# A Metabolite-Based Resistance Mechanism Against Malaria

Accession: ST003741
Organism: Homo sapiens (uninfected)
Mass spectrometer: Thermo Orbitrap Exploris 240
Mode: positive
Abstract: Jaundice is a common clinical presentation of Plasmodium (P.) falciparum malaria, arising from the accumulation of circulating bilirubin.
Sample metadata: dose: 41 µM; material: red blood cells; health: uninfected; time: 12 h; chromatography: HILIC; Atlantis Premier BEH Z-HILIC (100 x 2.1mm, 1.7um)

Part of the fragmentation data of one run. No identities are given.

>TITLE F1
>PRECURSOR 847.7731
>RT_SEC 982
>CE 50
mz                   RelativeIntensity
-----------------------------------------
450.3352             100
$$$$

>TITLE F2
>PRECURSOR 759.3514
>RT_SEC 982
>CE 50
mz                   RelativeIntensity
-----------------------------------------
654.3595             100
752.7974             76
673.0241             71
$$$$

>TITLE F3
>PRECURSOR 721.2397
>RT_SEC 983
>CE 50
mz                   RelativeIntensity
-----------------------------------------
677.9148             100
$$$$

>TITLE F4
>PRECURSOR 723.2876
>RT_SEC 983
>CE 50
mz                   RelativeIntensity
-----------------------------------------
400.2085             100
$$$$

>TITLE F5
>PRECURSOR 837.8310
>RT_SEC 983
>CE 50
mz                   RelativeIntensity
-----------------------------------------
110.0714             100
396.6965             32
348.9984             31
501.0687             30
$$$$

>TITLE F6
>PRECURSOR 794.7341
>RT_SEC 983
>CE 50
mz                   RelativeIntensity
-----------------------------------------
110.0712             100
120.0804             53
86.0959              46
84.0807              43
239.9421             42
354.2217             38
134.8596             36
158.9650             36
$$$$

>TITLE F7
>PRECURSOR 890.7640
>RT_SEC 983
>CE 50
mz                   RelativeIntensity
-----------------------------------------
767.4444             100
654.3573             75
655.3555             41
866.5072             41
768.4462             40
820.4823             39
553.3093             39
524.2429             34
772.4183             32
467.1879             31
749.4436             31
637.3382             26
612.3820             21
538.2244             21
412.2235             21
867.5092             21
839.4458             21
546.2593             20
$$$$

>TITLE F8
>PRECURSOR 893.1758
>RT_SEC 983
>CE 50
mz                   RelativeIntensity
-----------------------------------------
654.3565             100
767.4490             87
866.4890             49
749.4370             46
850.7893             45
528.2517             44
572.2790             41
$$$$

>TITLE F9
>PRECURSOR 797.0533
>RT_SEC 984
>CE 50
mz                   RelativeIntensity
-----------------------------------------
654.3537             100
767.4423             73
553.3104             41
467.1867             38
772.9205             38
538.2263             38
768.4474             34
656.3701             33
655.3626             32
554.3051             30
791.4278             29
693.3740             29
749.4500             28
637.3403             27
795.4164             25
772.4202             25
750.4265             23
477.2564             23
$$$$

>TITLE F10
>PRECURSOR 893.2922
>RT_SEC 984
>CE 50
mz                   RelativeIntensity
-----------------------------------------
654.3588             100
772.4301             59
622.3783             59
494.2621             46
$$$$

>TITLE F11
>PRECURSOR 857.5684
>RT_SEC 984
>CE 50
mz                   RelativeIntensity
-----------------------------------------
518.0020             100
$$$$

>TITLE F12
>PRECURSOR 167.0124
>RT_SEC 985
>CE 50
mz                   RelativeIntensity
-----------------------------------------
84.9595              100
125.9866             11
78.0875              9
$$$$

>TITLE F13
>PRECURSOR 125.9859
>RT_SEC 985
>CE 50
mz                   RelativeIntensity
-----------------------------------------
108.0444             100
84.9597              60
117.2785             35
87.3882              34
47.1120              33
42.3654              31
41.7659              30
41.0240              30
52.4544              29
77.3295              27
$$$$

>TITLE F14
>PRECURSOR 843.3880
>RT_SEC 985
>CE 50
mz                   RelativeIntensity
-----------------------------------------
767.4453             100
654.3588             69
822.4954             67
837.4486             57
768.4395             54
830.4086             52
506.2937             50
$$$$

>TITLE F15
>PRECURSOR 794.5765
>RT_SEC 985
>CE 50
mz                   RelativeIntensity
-----------------------------------------
110.0712             100
422.0616             73
628.4608             67
88.5107              65
$$$$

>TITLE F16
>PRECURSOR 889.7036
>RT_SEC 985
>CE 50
mz                   RelativeIntensity
-----------------------------------------
441.2584             100
842.8903             94
694.2695             88
418.5547             87
513.2522             86
404.9845             86
625.0692             85
440.2730             82
433.1669             81
644.3726             80
404.2294             79
753.9946             77
751.9716             77
801.9466             77
$$$$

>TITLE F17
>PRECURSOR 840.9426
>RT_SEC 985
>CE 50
mz                   RelativeIntensity
-----------------------------------------
767.4383             100
654.3569             96
467.1896             51
749.4382             40
553.3060             38
807.4182             36
768.4479             35
820.4791             35
637.3215             35
825.2079             34
693.3745             34
524.2489             33
655.3545             32
636.8427             32
813.4169             32
546.2662             29
772.4190             27
808.4141             27
$$$$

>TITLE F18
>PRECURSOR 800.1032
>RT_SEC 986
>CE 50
mz                   RelativeIntensity
-----------------------------------------
751.1913             100
$$$$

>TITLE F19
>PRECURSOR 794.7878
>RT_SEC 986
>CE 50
mz                   RelativeIntensity
-----------------------------------------
110.0710             100
84.0805              50
153.8276             43
166.0164             42
$$$$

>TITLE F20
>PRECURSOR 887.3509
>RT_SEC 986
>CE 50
mz                   RelativeIntensity
-----------------------------------------
110.0713             100
120.0812             58
129.1020             48
847.2354             28
351.2955             25
$$$$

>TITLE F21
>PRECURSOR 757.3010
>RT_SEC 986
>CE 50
mz                   RelativeIntensity
-----------------------------------------
654.3583             100
553.3127             41
467.1877             37
749.4457             35
538.2299             34
637.3267             31
476.2582             31
636.8455             28
634.3590             24
$$$$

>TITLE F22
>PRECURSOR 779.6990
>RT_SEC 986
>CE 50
mz                   RelativeIntensity
-----------------------------------------
773.4716             100
473.8706             90
650.2256             87
698.0731             86
563.7711             86
698.6370             85
634.9210             84
558.5646             82
437.5812             81
582.5922             81
778.1666             80
461.8287             78
421.8737             77
497.5774             74
435.4237             74
603.5240             73
756.4626             71
591.8264             70
$$$$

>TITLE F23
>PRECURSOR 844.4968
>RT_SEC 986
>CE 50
mz                   RelativeIntensity
-----------------------------------------
772.4219             100
$$$$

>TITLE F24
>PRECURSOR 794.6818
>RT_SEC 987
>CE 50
mz                   RelativeIntensity
-----------------------------------------
84.0807              100
110.0715             55
537.4887             52
584.8773             51
111.0753             48
$$$$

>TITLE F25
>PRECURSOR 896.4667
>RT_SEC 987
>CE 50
mz                   RelativeIntensity
-----------------------------------------
896.1812             100
1003.7773            82
$$$$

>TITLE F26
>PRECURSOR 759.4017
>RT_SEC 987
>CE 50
mz                   RelativeIntensity
-----------------------------------------
728.3948             100
654.3576             88
614.9185             81
$$$$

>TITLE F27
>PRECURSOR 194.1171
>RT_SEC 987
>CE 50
mz                   RelativeIntensity
-----------------------------------------
135.0439             100
194.1177             46
58.0651              26
107.0491             26
$$$$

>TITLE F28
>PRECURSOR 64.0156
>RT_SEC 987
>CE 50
mz                   RelativeIntensity
-----------------------------------------
62.0463              100
$$$$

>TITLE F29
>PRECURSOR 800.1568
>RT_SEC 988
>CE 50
mz                   RelativeIntensity
-----------------------------------------
772.4373             100
491.7388             87
785.4150             84
$$$$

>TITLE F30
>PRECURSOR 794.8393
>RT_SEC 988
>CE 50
mz                   RelativeIntensity
-----------------------------------------
110.0713             100
84.0805              98
270.3630             69
83.6123              64
387.5209             57
$$$$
